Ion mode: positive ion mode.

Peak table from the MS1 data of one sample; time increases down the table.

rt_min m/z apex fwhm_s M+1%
15.91 637.644 4.5e1 10 -
15.91 506.468 4.4e1 15 -
15.91 407.332 4.2e1 7 -
15.91 615.558 3.9e1 9 -
15.91 684.636 3.3e1 9 -
15.91 730.719 2.7e1 4 -
15.91 691.689 2.7e1 4 -
15.91 362.925 2.1e1 5 -
15.91 103.956 1.8e1 4 -
15.91 136.021 1.2e1 2 -
15.92 532.473 4.5e1 5 -
15.92 494.459 3.8e1 7 -
15.92 629.579 3.2e1 3 -
15.92 518.474 2.7e1 4 -
15.92 685.625 2.5e1 4 -
15.92 471.329 1.8e1 5 -
15.93 734.748 2.8e1 4 -
15.93 472.474 2.2e1 4 -
15.93 736.639 1.3e1 5 -
15.94 583.581 4.7e1 6 -
15.94 682.637 3.6e1 5 -
15.94 443.327 1.8e1 8 -
15.95 607.589 6.5e1 19 -
15.95 593.574 6.2e1 15 -
15.95 563.523 4.7e1 11 -
15.95 665.661 4.3e1 11 -
15.95 470.462 2.4e1 9 -
15.95 184.887 1.2e1 5 -
15.96 638.649 6.3e1 5 -
15.96 577.547 5.4e1 12 -
15.96 642.583 5.2e1 3 -
15.96 688.660 4.7e1 5 57
15.96 572.519 3.9e1 8 -
15.96 110.018 1.9e1 15 -
15.97 595.596 5.1e1 4 -
15.97 672.629 5.0e1 6 -
15.97 383.298 4.8e1 7 -
15.97 651.648 4.2e1 9 -
15.97 523.499 3.6e1 5 -
15.97 570.488 2.1e1 5 -
15.97 519.468 1.7e1 5 -
15.97 469.922 1.3e1 4 -
15.97 623.622 5.0e1 14 -
15.97 597.594 4.2e1 3 -
15.97 677.670 3.2e1 3 -
15.97 341.268 2.1e1 4 -
15.97 481.454 1.8e1 6 -
15.98 607.596 6.7e1 3 -
15.98 146.975 3.5e1 4 -
15.98 492.447 3.0e1 10 -
15.99 603.564 6.4e1 9 -
15.99 338.339 5.4e1 14 -
15.99 537.506 4.6e1 4 -
15.99 140.994 3.6e1 10 -
15.99 721.633 2.1e1 5 -
15.99 566.865 2.0e1 5 -
15.99 529.545 1.8e1 6 -
16.00 595.585 6.5e1 12 -
16.00 614.557 5.8e1 4 -
16.00 694.704 3.4e1 6 -
16.00 718.705 3.4e1 8 -
16.00 689.674 3.0e1 3 -
16.00 421.329 1.6e1 6 -
16.01 535.502 3.5e1 5 -
16.01 626.542 3.2e1 4 -
16.01 730.693 2.4e1 3 -
16.01 724.673 2.0e1 5 -
16.01 449.365 1.9e1 5 -
16.01 285.300 1.5e1 3 -
16.02 702.685 5.4e1 15 -
16.02 575.521 4.2e1 6 -
16.02 720.713 3.5e1 13 -
16.02 313.230 1.8e1 11 -
16.02 487.352 1.7e1 3 -
16.02 633.602 5.5e1 7 -
16.02 675.657 3.5e1 3 -
16.02 559.495 2.4e1 4 -
16.02 450.352 1.1e1 3 -
16.02 444.454 1.1e1 4 -
16.03 526.524 6.6e1 5 -
16.03 593.577 6.2e1 4 -
16.03 663.653 5.3e1 13 -
16.03 690.677 5.0e1 19 -
16.03 615.544 3.8e1 5 -
16.03 689.657 3.0e1 10 -
16.04 644.594 6.4e1 4 -
16.04 658.612 5.9e1 14 -
16.04 637.633 5.4e1 7 -
16.04 631.582 4.6e1 5 -
16.04 397.291 3.9e1 8 -
16.04 504.440 2.0e1 5 -
16.04 485.481 1.3e1 4 -
16.05 520.483 5.5e1 11 -
16.05 556.564 5.0e1 3 -
16.05 496.482 5.0e1 5 -
16.05 704.676 5.0e1 5 -
16.05 706.724 3.1e1 6 -
16.05 407.325 3.0e1 8 -
16.05 528.550 2.9e1 5 -
16.05 705.707 2.7e1 4 -
16.05 693.704 2.2e1 5 -
16.05 566.876 2.2e1 3 -
16.05 497.477 2.0e1 2 -
16.05 748.745 1.2e1 5 -
16.05 770.858 1.2e1 4 -
16.06 666.675 5.5e1 6 -
16.06 656.607 5.5e1 12 -
16.06 539.538 5.1e1 6 -
16.06 542.555 3.6e1 6 -
16.06 679.711 2.3e1 6 -
16.06 483.464 1.6e1 4 -
16.07 619.588 5.8e1 15 -
16.07 623.630 5.7e1 5 -
16.07 635.622 5.5e1 18 -
16.07 546.500 4.8e1 5 -
16.07 686.648 4.0e1 9 -
16.07 685.622 2.5e1 3 -
16.07 478.436 2.2e1 6 -
16.08 510.494 6.3e1 20 -
16.08 565.543 6.2e1 16 -
16.08 145.957 2.5e1 5 -
16.08 115.965 1.1e1 9 -
16.08 579.560 6.5e1 26 -
16.08 652.653 5.8e1 6 -
16.08 569.574 5.5e1 13 -
16.08 586.528 5.3e1 4 -
16.08 597.601 3.8e1 5 -
16.08 684.620 3.4e1 4 -
16.08 687.648 2.9e1 14 -
16.08 113.013 1.9e1 12 -
16.08 707.730 1.6e1 5 -
16.08 485.332 1.1e1 3 -
16.09 674.647 6.7e1 20 -
16.09 659.610 4.5e1 18 -
16.09 498.499 4.2e1 3 -
16.09 677.659 3.5e1 5 -
16.09 599.512 2.8e1 4 -
16.09 103.953 2.4e1 9 -
16.09 468.447 2.2e1 9 -
16.09 384.322 1.6e1 4 -
16.10 534.493 6.7e1 15 -
16.10 560.512 6.2e1 11 -
16.10 600.537 4.8e1 8 -
16.10 615.562 3.4e1 7 -
16.10 561.503 3.1e1 5 -
16.10 712.667 2.7e1 6 -
16.10 129.988 1.6e1 7 -
16.11 553.543 5.9e1 10 -
16.11 688.657 5.7e1 7 -
16.11 430.902 4.5e1 5 -
16.11 661.632 4.4e1 6 -
16.11 631.595 4.4e1 7 -
16.11 494.457 4.0e1 10 -
16.11 482.464 3.8e1 11 -
16.12 443.328 2.1e1 5 -
16.12 450.400 1.3e1 4 -
16.13 628.567 5.4e1 6 -
16.13 146.979 3.9e1 23 -
16.13 561.521 3.6e1 4 -
16.13 734.747 2.4e1 5 -
16.13 452.406 1.4e1 4 -
16.13 638.648 6.8e1 9 -
16.13 526.528 6.5e1 6 36
16.13 512.509 4.9e1 5 -
16.13 601.544 3.9e1 10 -
16.14 549.511 4.6e1 6 -
16.14 541.550 3.7e1 11 -
16.14 547.497 2.8e1 17 -
16.14 545.481 2.3e1 4 -
16.14 713.644 2.2e1 6 -
16.15 611.611 3.6e1 7 -
16.15 141.963 3.1e1 3 -
16.15 465.394 1.3e1 5 -
16.15 457.329 1.3e1 4 -
16.15 186.152 1.1e1 3 -
16.15 105.954 1.1e1 4 -
16.15 778.717 1.1e1 5 -
16.16 586.534 4.7e1 8 -
16.16 265.959 4.2e1 6 -
16.16 715.668 1.9e1 9 -
16.17 496.482 4.9e1 3 -
16.17 615.548 3.9e1 3 -
16.17 573.496 3.3e1 7 -
16.17 110.016 2.1e1 9 -
16.18 577.538 5.3e1 6 -
16.18 143.956 3.9e1 4 -
16.18 143.068 3.5e1 9 -
16.18 518.461 3.1e1 5 45
16.18 701.659 3.1e1 8 -
16.18 571.492 2.0e1 2 -
16.18 683.590 1.9e1 5 -
16.18 695.728 1.6e1 3 -
16.18 754.705 1.6e1 6 -
16.19 619.589 6.0e1 23 -
16.19 603.556 4.4e1 12 -
16.19 566.873 2.9e1 3 -
16.19 705.682 2.7e1 3 -
16.19 693.714 2.5e1 3 -
16.19 609.597 5.1e1 4 -
16.19 675.648 3.7e1 5 -
